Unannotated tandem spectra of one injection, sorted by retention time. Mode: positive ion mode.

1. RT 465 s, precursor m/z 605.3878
108.0530(2)
117.0880(4)
122.1070(2)
131.0270(2)
139.1079(2)
142.0210(2)
165.0903(4)
175.0781(3)
175.1355(3)
205.1087(2)
213.0835(2)
252.1581(2)
289.2401(2)
301.1369(3)
305.2515(2)
317.1565(2)
321.2879(2)
327.2212(3)
329.2062(2)
331.2202(4)
331.2558(2)
337.0556(2)
375.1945(4)
376.2046(2)
403.3006(2)
471.3421(3)
475.2937(2)
516.8476(2)
569.8660(2)
570.8881(2)
576.3820(7)
576.8864(5)
597.3600(3)
603.3307(2)
603.3976(5)
605.3868(100)

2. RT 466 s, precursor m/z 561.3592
115.0739(15)
123.1217(14)
149.0984(13)
157.0994(14)
231.1185(13)
233.1266(12)
249.1272(11)
268.1727(11)
277.2100(14)
279.0168(13)
281.0660(12)
288.9250(20)
301.2185(15)
308.2283(21)
312.8714(14)
314.8812(14)
334.1603(13)
351.6932(12)
358.2514(13)
360.2258(13)
360.8486(14)
365.2653(12)
373.1071(12)
378.8698(15)
413.2337(12)
428.1937(12)
477.1982(14)
501.3329(12)
525.3511(39)
525.7542(14)
525.8500(26)
525.9293(23)
526.3450(23)
526.8477(27)
559.3149(14)
561.3605(100)

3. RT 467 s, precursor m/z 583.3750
99.0806(3)
110.1024(4)
113.0612(3)
137.0710(3)
175.1442(5)
192.0643(5)
213.0945(3)
213.9776(3)
262.2326(3)
271.1536(3)
301.1376(6)
305.2423(4)
307.2289(4)
329.1899(3)
332.1663(5)
339.2422(3)
349.8136(3)
372.1904(4)
387.2248(3)
389.2136(4)
390.1750(3)
396.6812(3)
396.7247(3)
447.2338(3)
465.3355(3)
512.1363(3)
545.3619(3)
547.3632(5)
554.3716(7)
554.8832(7)
563.3239(5)
572.7049(3)
576.8179(3)
580.3463(4)
581.2332(3)
583.3745(100)

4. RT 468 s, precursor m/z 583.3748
90.9741(3)
93.0641(3)
115.0740(3)
117.0539(3)
133.1130(3)
146.0725(3)
149.0962(4)
150.0979(3)
172.0690(2)
181.1245(3)
192.1525(2)
215.1125(3)
256.1580(3)
259.0584(3)
261.0813(3)
280.9065(3)
281.1631(2)
305.2413(3)
327.2304(2)
331.1659(6)
331.2075(3)
353.0782(3)
373.0231(3)
375.4382(3)
389.2193(5)
397.6594(2)
409.1628(4)
420.8340(4)
428.1491(3)
430.1172(2)
527.6470(3)
545.3623(4)
554.3672(7)
554.8647(6)
555.3802(3)
583.3729(100)

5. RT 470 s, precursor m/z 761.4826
95.0828(6)
117.0923(8)
135.1180(8)
157.1217(8)
158.9712(8)
163.0323(7)
195.1509(8)
232.2138(7)
289.1115(9)
323.1898(7)
368.1660(7)
370.2134(6)
454.3492(7)
471.3664(11)
490.7726(7)
509.2735(9)
516.3684(11)
534.8076(7)
620.4539(7)
664.4305(8)
670.4832(7)
670.9529(9)
685.1176(7)
685.9504(7)
695.3647(9)
717.4584(11)
727.9031(6)
730.4261(9)
743.4711(9)
757.4275(7)
757.6792(7)
758.4345(7)
759.4959(59)
759.8806(7)
759.9189(7)
761.4821(100)

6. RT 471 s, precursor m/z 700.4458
108.0859(8)
117.0896(5)
133.0851(4)
137.1521(4)
149.1346(5)
165.0920(4)
175.1311(6)
207.1347(5)
214.9901(4)
222.9053(4)
226.9487(6)
293.2122(5)
300.8778(4)
320.9062(4)
327.2261(13)
343.8998(4)
354.1014(4)
359.1884(4)
359.2524(5)
373.2317(11)
373.2612(7)
378.8654(5)
380.1628(5)
426.3028(5)
441.9174(5)
507.2785(4)
541.2533(5)
604.4691(4)
659.9285(5)
664.3842(4)
665.9376(4)
671.9522(12)
672.4018(4)
677.7374(6)
698.4561(7)
700.4467(100)

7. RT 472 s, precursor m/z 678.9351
79.0626(10)
99.0786(4)
108.0838(5)
157.1244(5)
175.1376(7)
177.1409(4)
207.1239(4)
214.1369(4)
233.1748(5)
240.9894(4)
272.9266(4)
274.8645(4)
304.8066(4)
316.1731(5)
319.2239(7)
348.1767(4)
349.2252(4)
351.2495(16)
352.2587(9)
359.2678(4)
374.2362(4)
377.1801(4)
387.2030(4)
444.2986(5)
489.8127(5)
490.8471(4)
598.5792(4)
627.8682(4)
631.4478(4)
638.3574(4)
642.9158(4)
649.9410(8)
650.4308(4)
672.2111(4)
675.3950(5)
678.9341(100)

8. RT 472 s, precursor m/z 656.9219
95.0846(5)
115.0729(6)
131.0677(7)
132.9842(4)
170.0016(5)
175.1320(4)
209.0948(6)
219.2109(5)
221.1992(5)
227.1101(4)
247.2759(4)
251.1989(4)
255.1369(4)
300.8833(4)
313.2076(4)
327.2225(5)
329.2486(4)
331.2274(6)
333.2446(6)
334.3197(5)
351.2561(4)
362.1937(4)
375.2715(4)
378.3287(5)
418.1414(5)
459.2433(4)
489.2936(5)
520.2101(4)
522.1617(5)
535.3062(6)
541.5586(4)
617.2238(4)
627.4034(4)
627.9128(6)
654.3483(5)
656.9211(100)

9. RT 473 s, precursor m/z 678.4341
87.0448(2)
99.0826(2)
103.0368(2)
115.0589(2)
117.0980(2)
118.0939(2)
119.0703(2)
147.0663(2)
151.0833(2)
163.1009(2)
175.1304(2)
187.1342(2)
202.0086(2)
260.1567(2)
304.2278(2)
309.2169(2)
341.2502(2)
345.2177(2)
350.2293(2)
351.2527(6)
352.2566(2)
403.2285(2)
405.2020(2)
523.7901(2)
579.3503(2)
604.3576(2)
642.9158(2)
649.4316(4)
649.9363(4)
661.0536(2)
670.2550(2)
670.8007(2)
675.4350(2)
678.4335(100)

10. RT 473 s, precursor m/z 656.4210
90.9758(2)
108.0861(2)
133.1014(2)
163.0983(2)
181.9653(2)
303.1469(2)
303.1744(2)
313.2113(2)
356.7029(2)
357.2325(2)
361.1839(3)
371.2520(2)
375.1527(2)
378.3367(2)
419.2229(2)
440.8114(2)
447.2962(2)
492.1613(2)
494.9083(2)
535.3149(3)
618.9695(2)
620.9117(3)
623.3842(2)
627.4200(9)
627.9196(2)
628.8859(2)
629.9232(2)
633.6859(2)
643.5475(2)
651.4006(2)
653.9070(2)
654.8846(2)
656.4213(100)

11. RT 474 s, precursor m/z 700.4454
100.0823(3)
117.0420(4)
117.0918(3)
133.0991(3)
158.1077(4)
176.1398(3)
177.1121(3)
194.0888(4)
263.8443(3)
279.2260(3)
302.9081(3)
305.2528(3)
318.9049(3)
327.2282(16)
333.1456(3)
339.2144(3)
360.8713(4)
361.8841(3)
362.8491(3)
373.2316(9)
373.2914(4)
391.1951(3)
396.0948(4)
429.8614(3)
528.3543(3)
536.2293(3)
557.3091(3)
565.3589(3)
597.7831(4)
664.4545(4)
667.4105(3)
668.6759(4)
671.4399(6)
671.9433(4)
698.9081(3)
700.4470(100)

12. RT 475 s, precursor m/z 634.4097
87.0412(3)
97.0646(2)
99.0054(2)
99.0794(2)
101.0633(2)
108.0865(5)
117.0938(7)
133.0878(2)
158.9630(2)
161.0965(3)
175.1336(3)
193.1071(2)
217.0301(2)
223.1199(2)
233.1768(2)
271.1503(3)
303.2353(2)
317.2068(2)
325.1482(2)
331.2226(3)
333.2380(2)
357.2292(3)
375.2017(5)
386.0627(2)
391.0944(2)
462.2016(2)
464.1740(2)
517.3636(2)
522.7766(3)
549.3221(2)
574.3806(2)
598.3875(5)
605.4064(6)
605.9072(3)
619.2176(2)
634.4094(100)

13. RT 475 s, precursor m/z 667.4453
93.0756(43)
101.1013(50)
117.0896(82)
141.0586(43)
155.0407(58)
157.1220(45)
158.9689(45)
166.0928(48)
175.1327(62)
186.1225(47)
215.1569(44)
233.1390(41)
241.1257(46)
250.1358(59)
257.1070(46)
277.1772(47)
319.2604(46)
332.2048(43)
349.2151(43)
367.1946(54)
371.2426(97)
388.7430(51)
463.2563(46)
464.2639(42)
521.3029(64)
531.2710(45)
579.3395(50)
621.4620(42)
624.0104(44)
637.3813(46)
638.3638(48)
663.9249(77)
664.4047(100)
664.9106(61)
665.4119(97)
665.4995(61)

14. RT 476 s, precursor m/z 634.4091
99.0787(2)
103.0386(1)
117.0899(2)
166.0929(1)
218.9292(1)
226.9556(2)
294.8802(1)
299.9060(1)
306.7265(1)
310.6804(1)
317.1576(3)
319.2321(1)
331.1004(1)
337.2350(1)
362.9293(2)
373.1922(1)
375.2007(3)
405.2477(1)
410.2575(1)
413.2784(1)
443.0522(1)
496.3255(2)
497.3402(2)
515.3311(1)
525.3680(1)
549.3165(1)
599.3869(1)
605.4064(5)
605.9082(4)
606.4221(2)
632.0867(2)
634.4088(100)

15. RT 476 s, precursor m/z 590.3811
90.9779(5)
95.0869(5)
131.0318(5)
175.1355(5)
181.0764(5)
185.1356(5)
223.1349(8)
233.1779(7)
271.1537(5)
279.2365(6)
291.2231(8)
311.1887(7)
321.2671(7)
335.2556(5)
357.2181(5)
373.3497(5)
397.7193(6)
400.9093(5)
411.3618(10)
416.8917(6)
417.2490(7)
447.2990(6)
455.2320(5)
460.8353(4)
552.6597(5)
554.3705(74)
554.4680(5)
554.8688(28)
555.3764(9)
555.8763(5)
571.8348(5)
588.0302(5)
590.3791(100)

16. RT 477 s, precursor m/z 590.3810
97.0628(8)
113.0614(10)
132.0762(8)
145.0989(13)
146.9414(8)
149.1328(13)
163.1445(7)
173.0512(8)
200.0924(8)
205.0267(8)
255.1678(7)
293.0062(8)
299.1803(10)
317.9796(8)
345.1966(9)
356.3098(8)
358.2073(8)
359.2239(7)
386.2469(7)
411.3625(16)
420.7204(7)
421.2144(13)
518.3280(8)
525.3442(8)
525.8593(8)
528.3329(8)
532.6899(7)
534.8231(7)
553.8412(10)
554.2130(10)
554.3708(100)
554.8711(44)
555.3761(24)
556.3763(8)
587.6934(8)
590.3801(72)

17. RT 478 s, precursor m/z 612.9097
103.0780(35)
115.0765(41)
161.1346(41)
177.1232(28)
184.0015(31)
225.0636(31)
227.1381(29)
229.1379(31)
234.1726(32)
252.1462(28)
265.0023(35)
287.2024(39)
307.2109(32)
321.2802(35)
328.8262(33)
331.2278(29)
333.2534(28)
341.2264(29)
351.2246(32)
361.2501(32)
389.2186(41)
389.3161(29)
403.2344(36)
429.2585(30)
465.9883(30)
477.3038(31)
505.2910(29)
552.6883(39)
563.3388(34)
576.3843(54)
583.3873(100)
583.8910(92)
584.4025(29)
589.6371(29)
597.1820(31)
611.2756(38)

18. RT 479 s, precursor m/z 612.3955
87.0450(3)
93.0700(4)
97.0686(4)
99.0807(3)
109.0662(3)
117.0988(4)
133.0904(3)
149.1327(3)
176.0717(3)
180.0881(3)
186.1244(3)
207.0555(3)
211.1461(3)
238.7487(3)
242.1491(3)
244.0644(3)
261.1234(3)
281.1536(3)
319.2639(3)
321.1070(3)
331.2116(3)
389.2571(3)
448.2396(3)
546.0994(3)
546.8528(3)
552.6956(3)
561.3633(3)
576.8901(3)
583.3978(10)
583.7816(3)
583.8955(5)
584.3884(5)
584.8772(5)
597.4102(3)
604.7208(3)
612.3954(100)

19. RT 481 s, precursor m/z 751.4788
82.9054(6)
90.9778(7)
108.0862(9)
117.0766(7)
157.1220(5)
158.9613(7)
175.1335(5)
189.0674(5)
193.1098(6)
195.1456(5)
227.1436(6)
232.1182(5)
233.1390(6)
233.1754(5)
239.1386(5)
287.0907(5)
300.8911(6)
313.1765(6)
337.7095(5)
344.1551(7)
346.2308(5)
347.1785(6)
359.1620(5)
401.8249(7)
603.4007(5)
643.2505(6)
668.8774(5)
681.3823(5)
709.4541(5)
714.4243(5)
722.4545(5)
723.4791(5)
737.9467(6)
748.8364(5)
749.4969(5)
751.4808(100)

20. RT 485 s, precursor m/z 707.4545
87.0418(2)
117.0902(5)
133.0852(1)
135.1017(1)
147.0613(1)
157.1266(2)
172.1779(1)
218.9462(2)
245.1517(1)
255.1593(1)
289.1259(2)
292.1309(2)
317.1213(2)
337.2231(2)
347.0370(1)
347.1788(2)
377.1880(1)
386.1885(2)
389.2470(2)
390.2368(1)
390.2688(1)
405.2092(2)
408.3338(1)
505.3448(1)
560.7632(1)
637.3821(2)
638.3734(2)
639.6945(1)
674.4151(2)
678.4500(4)
679.4546(2)
701.5848(2)
704.4465(2)
705.4015(1)
705.4457(2)
707.4538(100)

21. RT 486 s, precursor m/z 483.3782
109.0969(9)
115.0311(7)
116.0739(8)
158.9635(8)
164.0745(7)
172.9851(7)
176.1211(9)
195.1285(6)
205.0771(6)
220.9362(6)
224.0587(9)
261.1285(7)
267.1674(7)
277.0971(8)
294.9032(7)
300.8802(6)
305.1435(7)
311.1316(6)
313.1722(8)
317.1815(6)
327.1079(6)
329.2431(6)
339.2107(9)
354.0791(7)
356.2596(6)
377.3537(6)
381.2024(6)
391.0698(7)
395.2852(7)
398.3051(6)
400.3191(8)
461.2863(7)
469.1157(7)
481.2560(7)
481.3644(25)
483.3781(100)

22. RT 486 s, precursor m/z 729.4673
51.9831(4)
100.0225(5)
115.0780(5)
146.0265(4)
177.1126(5)
221.1077(5)
231.1636(4)
244.0759(4)
325.2121(12)
328.1868(5)
337.2012(4)
338.8679(5)
341.1442(5)
389.1223(5)
396.7434(6)
398.2654(5)
409.2220(5)
414.1065(5)
417.2639(5)
446.8543(6)
465.2357(4)
495.8148(4)
525.3466(5)
605.3641(4)
649.3644(4)
669.4464(4)
695.5267(4)
698.2347(4)
700.4795(6)
700.9741(5)
701.4739(5)
704.4044(4)
708.4363(4)
721.6995(4)
722.1428(5)
729.4661(100)

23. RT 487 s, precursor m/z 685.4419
103.0422(2)
117.0894(1)
163.0897(1)
175.1375(1)
201.0153(1)
210.1099(1)
224.0531(1)
287.2219(1)
290.0285(1)
313.1884(1)
325.2146(1)
326.2175(2)
331.2159(1)
355.1840(1)
361.1843(1)
371.2571(1)
419.2319(2)
516.3462(1)
549.5321(1)
561.9698(1)
580.2600(1)
591.3369(1)
592.8743(1)
630.4225(1)
641.6478(1)
645.0510(1)
656.4351(4)
656.8641(1)
656.9427(3)
657.4440(2)
657.9440(2)
672.4608(1)
677.1453(1)
678.5394(1)
683.4679(1)
685.4414(100)

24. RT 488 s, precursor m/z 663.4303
103.0418(1)
117.0893(4)
149.0742(1)
175.1334(2)
186.1203(1)
231.0672(1)
245.1232(2)
318.1555(1)
319.1940(1)
325.2103(2)
367.7201(1)
369.9765(1)
375.1981(4)
401.2948(1)
433.2307(2)
434.2540(2)
447.2753(1)
466.8930(1)
573.6609(1)
626.3610(1)
627.4660(1)
634.4156(3)
634.9301(5)
635.4237(3)
635.4349(2)
635.8799(1)
636.4060(1)
640.2537(1)
660.4418(1)
661.4875(1)
663.4272(100)

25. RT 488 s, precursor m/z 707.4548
117.1054(3)
124.0367(4)
162.0819(3)
175.1301(3)
189.1138(3)
191.0915(5)
205.0916(4)
242.9750(3)
286.9019(4)
315.2271(3)
317.1714(3)
324.8540(3)
347.1721(3)
360.8601(3)
389.2389(3)
405.2205(4)
411.4859(4)
484.3163(3)
529.2916(4)
548.8472(3)
579.3361(3)
593.3730(4)
635.4288(3)
648.2058(3)
671.4343(5)
672.4578(3)
674.9108(4)
678.4465(11)
678.9523(6)
679.9383(4)
703.8032(4)
704.4528(6)
705.1136(3)
705.4210(3)
705.4608(5)
707.4565(100)

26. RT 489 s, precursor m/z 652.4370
49.9467(29)
99.0787(36)
103.0400(95)
115.0741(46)
117.0916(38)
121.0483(21)
157.0997(21)
161.0880(31)
221.0847(23)
234.1815(34)
319.8647(21)
344.8860(23)
357.1859(29)
372.8565(22)
373.2382(21)
375.2007(72)
403.2771(29)
415.2324(26)
433.2360(100)
434.2380(33)
491.2825(53)
491.8138(23)
539.1482(24)
547.3105(25)
548.3126(27)
549.3306(59)
565.8417(21)
590.8632(25)
607.3621(48)
608.3674(34)
613.3845(24)
619.8948(37)
631.3171(23)
649.4305(30)

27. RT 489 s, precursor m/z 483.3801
93.0661(9)
126.0955(10)
158.1129(11)
159.0693(12)
165.0875(10)
175.1784(11)
207.1695(11)
212.2364(11)
215.1424(13)
221.1349(10)
222.9092(11)
239.1788(10)
243.1055(10)
259.1705(12)
262.8575(11)
292.1147(10)
299.2006(10)
313.2893(10)
334.8808(11)
337.1328(12)
337.2031(19)
342.8363(11)
345.8206(11)
369.2929(10)
397.2159(11)
399.3266(10)
401.3312(10)
409.3037(10)
426.8339(11)
442.2701(10)
454.4773(13)
461.3817(11)
480.9716(12)
481.3635(41)
481.4268(10)
483.3798(100)

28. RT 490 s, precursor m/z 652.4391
103.0405(45)
117.0920(82)
157.1271(29)
209.1661(32)
241.9291(32)
299.1435(38)
323.2477(30)
325.2595(29)
327.2184(35)
328.2378(46)
345.1888(32)
351.1162(30)
357.1873(42)
371.1766(31)
375.2036(62)
376.2014(42)
395.2374(37)
425.2747(33)
433.2409(100)
434.2437(42)
489.2910(31)
491.2826(58)
547.3126(38)
549.3208(61)
581.4391(29)
596.3945(32)
596.7192(33)
607.3601(91)
620.4256(37)
633.8622(35)
648.8093(36)
649.4829(35)
649.5792(29)
649.9268(36)

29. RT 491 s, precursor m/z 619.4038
117.0883(15)
125.9906(12)
132.9870(10)
157.1246(12)
159.0267(13)
220.9458(12)
248.9803(12)
258.7610(11)
290.9214(10)
291.2266(11)
292.9240(11)
301.1639(11)
307.2212(21)
327.2306(12)
334.9281(11)
337.2340(68)
339.2450(16)
349.2784(11)
352.0108(14)
364.2560(11)
393.9784(21)
455.9856(10)
477.9863(32)
553.3235(13)
554.3153(11)
558.0222(26)
583.3876(53)
583.8975(43)
584.3917(30)
584.9047(15)
596.4578(12)
596.7102(11)
596.9385(14)
601.9371(10)
617.4105(13)
619.4023(100)

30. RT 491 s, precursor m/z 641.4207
99.0846(3)
104.9513(3)
108.0822(3)
115.0783(4)
117.0873(3)
233.0451(3)
255.1600(4)
255.2522(3)
293.2098(3)
300.8824(3)
301.1397(3)
302.7149(3)
303.1786(3)
322.8811(3)
331.1814(3)
341.6852(3)
358.9674(3)
371.2339(3)
389.2128(3)
389.2490(4)
399.2170(3)
423.8083(3)
506.3628(3)
535.3539(3)
563.3571(3)
568.0381(3)
574.9168(3)
582.0486(3)
592.0377(3)
603.1425(4)
612.4102(3)
612.9191(5)
613.4250(3)
621.3788(4)
639.4110(4)
641.4156(100)

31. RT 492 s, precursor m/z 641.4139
116.0742(2)
119.0900(2)
157.1066(2)
171.0171(2)
245.1430(2)
313.1954(2)
323.8805(2)
327.2271(3)
335.2701(2)
344.2143(2)
349.2077(2)
366.3910(2)
389.2154(3)
389.2656(2)
389.3076(2)
390.2182(2)
419.2450(2)
487.3348(2)
541.3381(2)
547.3353(2)
551.2443(2)
581.6981(2)
582.7294(2)
582.9838(2)
585.6316(3)
590.7422(2)
603.8983(2)
605.9038(2)
612.4149(7)
612.9141(6)
613.4108(3)
625.7996(2)
637.3452(2)
639.3920(6)
639.9023(2)
641.4176(100)

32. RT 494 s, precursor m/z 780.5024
117.0970(6)
131.0658(5)
133.0900(5)
175.1493(5)
177.1095(4)
233.1480(5)
258.8886(4)
285.1705(4)
319.1501(4)
327.1945(6)
344.2401(4)
377.2235(4)
378.9126(4)
390.2493(4)
428.8771(4)
443.3070(4)
465.2661(4)
481.3010(5)
493.2604(4)
519.1780(5)
519.2602(4)
558.7700(4)
563.4083(5)
601.0734(4)
610.3497(5)
623.7369(4)
670.4767(5)
678.8727(4)
743.4813(4)
746.5091(4)
751.9944(9)
754.7770(5)
778.8273(6)
780.5029(100)

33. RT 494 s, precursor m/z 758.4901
90.9778(4)
103.0414(3)
108.0876(6)
133.0838(3)
157.1237(4)
184.9704(3)
214.0879(4)
215.1422(3)
215.1684(3)
226.9668(3)
243.1362(3)
263.1345(3)
264.1028(3)
331.2040(4)
354.2780(4)
379.0945(3)
393.2002(4)
441.7555(3)
478.7762(3)
507.2839(4)
516.3554(3)
519.2686(4)
528.7842(3)
559.3340(4)
583.3002(4)
585.7274(4)
654.4769(3)
669.9620(3)
720.5797(4)
721.4711(4)
729.4848(4)
729.9739(3)
739.4474(3)
752.9393(4)
755.4633(6)
758.4865(100)

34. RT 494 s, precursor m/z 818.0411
89.0483(8)
117.0909(12)
131.1523(6)
133.0625(7)
163.0020(7)
175.0861(7)
175.1361(7)
177.1122(7)
180.1037(8)
184.9839(9)
185.0894(7)
218.1325(7)
254.1604(7)
294.9447(8)
301.1909(11)
322.8721(6)
329.2509(7)
341.8833(6)
397.1838(7)
421.2293(7)
488.2267(6)
578.2172(7)
626.2866(9)
644.7840(7)
683.4108(7)
709.8828(7)
727.5391(8)
728.9965(8)
747.9487(6)
773.0350(7)
773.4883(7)
780.4982(7)
781.0050(7)
811.1904(7)
816.4919(15)
818.0398(100)

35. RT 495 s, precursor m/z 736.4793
79.0630(2)
85.0645(4)
103.0457(3)
108.0860(4)
115.0784(3)
117.0938(3)
135.1000(2)
142.9422(3)
155.1054(2)
158.9642(2)
175.1383(2)
200.0784(2)
233.1745(2)
286.1389(3)
294.9387(2)
301.2092(2)
307.1205(2)
313.1980(5)
325.2157(2)
326.8754(2)
381.2390(2)
389.2456(3)
405.2107(2)
461.2970(3)
593.3505(2)
606.8840(2)
621.4023(2)
638.3757(2)
657.4827(2)
684.4074(2)
701.4389(2)
701.5775(2)
707.9819(2)
708.4775(2)
718.4273(2)
736.4780(100)

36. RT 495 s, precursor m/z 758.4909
87.0470(3)
89.0635(2)
108.0844(3)
117.0909(4)
137.1062(3)
149.0989(3)
158.9667(3)
173.1245(3)
175.1329(6)
177.0148(2)
197.0670(3)
226.9495(3)
233.1790(5)
332.2200(2)
336.0027(3)
355.2188(3)
391.2016(3)
565.3240(3)
567.3091(3)
594.3098(2)
595.3522(3)
604.4134(3)
605.0831(3)
624.3942(3)
667.3730(2)
679.7140(3)
696.6365(3)
729.4868(4)
729.9910(6)
730.4962(4)
735.0890(3)
739.4347(4)
750.2473(3)
755.4519(4)
756.7794(3)
758.4911(100)

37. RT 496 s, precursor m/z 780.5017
99.0768(5)
103.0760(6)
164.9294(5)
173.1428(6)
175.9426(5)
216.0651(6)
255.0683(6)
266.1104(4)
274.8398(5)
290.7235(5)
294.9421(5)
316.1676(5)
347.1756(5)
387.2333(5)
389.2557(6)
434.2387(5)
442.1871(5)
442.7224(5)
452.3022(5)
478.2473(5)
480.7849(6)
484.8429(5)
499.4979(5)
505.3351(8)
543.1492(5)
563.3815(5)
582.7306(6)
588.9280(6)
619.3425(5)
659.2783(5)
723.9475(5)
747.4606(9)
756.0139(5)
772.9266(6)
774.4084(5)
780.5060(100)

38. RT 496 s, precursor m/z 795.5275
107.0514(4)
117.0902(5)
133.0972(4)
144.0744(10)
204.1481(5)
205.1122(4)
211.0972(4)
300.8849(4)
338.8657(7)
346.2021(4)
349.2567(4)
355.2750(4)
366.1637(5)
382.2450(5)
465.3407(4)
484.7782(5)
506.3546(4)
519.3312(4)
528.2783(4)
537.3268(4)
544.8091(4)
550.7321(4)
568.1005(4)
659.2874(6)
660.2886(7)
662.2626(4)
669.5729(6)
695.2048(4)
729.9722(4)
730.4986(5)
748.4243(4)
753.8236(4)
791.4854(4)
792.4910(8)
793.0136(8)
795.5248(100)

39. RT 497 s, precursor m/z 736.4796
87.0417(2)
101.0759(1)
108.0888(1)
115.0746(1)
117.0557(1)
117.0906(3)
133.0916(1)
157.1216(1)
163.1350(1)
175.1346(2)
178.9461(1)
186.1278(1)
215.1449(1)
261.0345(1)
267.1435(1)
329.1628(1)
331.2016(1)
336.1059(1)
347.1713(2)
382.8454(1)
388.2357(1)
467.9489(1)
485.3787(2)
523.3068(2)
685.9396(1)
695.4136(1)
696.9747(1)
699.7643(1)
707.4715(4)
707.9759(1)
729.0081(1)
736.4789(100)

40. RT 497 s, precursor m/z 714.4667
87.0441(1)
108.0806(1)
117.0950(2)
119.0884(1)
157.1236(2)
163.1020(1)
175.1371(1)
215.1609(1)
302.7406(1)
306.2929(1)
313.2029(1)
330.8871(1)
361.1815(1)
375.7985(1)
398.3320(1)
419.2176(1)
435.8864(1)
444.4824(1)
447.3011(1)
507.4797(1)
572.8506(1)
616.6364(1)
634.7064(1)
644.4094(1)
660.3937(1)
678.4569(1)
679.7733(1)
685.4610(1)
685.9596(1)
690.3723(1)
696.0461(1)
700.2219(1)
711.1801(1)
711.4376(2)
712.4471(2)
714.4666(100)

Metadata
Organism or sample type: Mus musculus
Acquired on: maXis
Treatment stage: Pre-treatment
Material: feces
Method: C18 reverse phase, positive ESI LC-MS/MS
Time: d2 before treamtent
Treatment: 3SL in drinking water
